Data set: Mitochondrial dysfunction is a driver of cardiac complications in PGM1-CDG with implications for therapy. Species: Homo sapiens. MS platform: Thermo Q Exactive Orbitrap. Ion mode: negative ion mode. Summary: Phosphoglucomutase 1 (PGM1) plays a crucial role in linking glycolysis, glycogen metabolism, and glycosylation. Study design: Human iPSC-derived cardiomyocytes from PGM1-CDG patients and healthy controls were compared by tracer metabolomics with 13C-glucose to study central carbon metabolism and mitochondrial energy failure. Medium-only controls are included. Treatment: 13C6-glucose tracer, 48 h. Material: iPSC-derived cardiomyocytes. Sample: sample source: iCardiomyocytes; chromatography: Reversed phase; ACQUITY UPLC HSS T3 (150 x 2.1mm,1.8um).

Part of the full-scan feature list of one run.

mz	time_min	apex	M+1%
343.036	0.93	7.5e5	25
317.976	0.95	9.2e6	8
127.001	0.95	6.3e6	-
316.978	0.95	4.0e6	-
318.974	0.95	1.6e6	-
269.013	0.95	1.1e6	-
235.979	0.95	8.1e5	-
385.964	0.95	7.9e5	-
683.268	0.95	7.4e5	23
351.015	0.95	6.0e5	-
314.978	0.95	5.0e5	-
283.028	0.96	6.6e6	10
481.983	0.96	6.4e6	9
399.980	0.96	4.7e6	8
398.982	0.96	2.0e6	-
480.986	0.96	1.9e6	-
563.987	0.96	1.1e6	12
467.968	0.96	1.0e6	-
400.977	0.96	7.4e5	-
562.990	0.96	5.6e5	-
482.981	0.96	5.0e5	-
366.033	0.96	4.6e5	-
333.950	0.96	4.5e5	-
497.957	0.97	2.1e6	10
415.954	0.97	1.2e6	12
579.961	0.97	6.5e5	-
496.960	0.97	5.2e5	-
645.989	0.97	5.1e5	-
127.001	0.98	9.4e6	3
209.004	0.98	2.3e6	6
142.020	0.99	9.6e6	2
291.007	0.99	3.7e6	9
373.010	0.99	2.5e6	11
537.017	0.99	1.0e6	15
619.021	0.99	5.6e5	-
155.033	0.99	4.7e5	-
127.997	1.00	1.6e6	-
455.014	1.00	1.5e6	14
388.984	1.00	1.5e6	-
305.013	1.00	5.3e5	-
306.981	1.01	1.3e6	-
651.007	1.02	5.1e5	-
143.021	1.03	2.0e6	-
552.991	1.03	9.0e5	18
169.048	1.03	7.5e5	-
447.035	1.04	3.5e6	17
529.039	1.04	1.0e6	23
611.042	1.04	5.6e5	38
367.029	1.04	4.9e5	-
365.031	1.05	3.6e6	-
463.009	1.05	2.6e6	20
381.005	1.05	1.6e6	13
470.988	1.05	1.2e6	-
545.013	1.05	9.2e5	-
299.002	1.05	8.2e5	-
627.016	1.05	6.5e5	32
821.000	1.05	5.3e5	47
568.966	1.05	4.9e5	-
780.000	1.05	4.5e5	35
567.007	1.05	1.3e7	15
551.033	1.05	1.1e7	15
649.010	1.05	8.9e6	18
418.974	1.05	5.9e6	-
633.036	1.05	5.8e6	18
731.012	1.05	5.8e6	22
664.984	1.05	5.5e6	18
813.014	1.05	4.3e6	24
715.038	1.05	3.7e6	21
828.987	1.05	3.3e6	25
895.015	1.05	2.2e6	30
797.040	1.05	2.0e6	21
910.989	1.05	2.0e6	35
680.957	1.05	1.8e6	18
844.961	1.05	1.1e6	24
977.016	1.05	1.1e6	-
516.952	1.05	1.1e6	15
992.989	1.05	9.9e5	32
420.972	1.05	8.5e5	-
634.994	1.05	7.0e5	24
478.984	1.05	7.0e5	21
338.968	1.05	4.8e5	-
500.978	1.06	7.0e6	13
582.981	1.06	7.0e6	16
746.986	1.06	3.7e6	21
336.970	1.06	3.4e6	-
598.955	1.06	1.6e6	19
762.959	1.06	1.3e6	22
926.962	1.06	1.1e6	30
879.041	1.06	9.7e5	26
434.948	1.06	6.9e5	-
716.997	1.06	5.9e5	-
961.043	1.06	5.4e5	26
1008.963	1.06	4.9e5	33
486.962	1.06	4.8e5	-
650.968	1.06	4.6e5	-
681.097	1.06	4.5e5	-
156.991	1.07	1.6e7	5
238.994	1.07	5.4e6	7
419.977	1.08	7.8e5	-
227.101	1.08	5.7e5	-
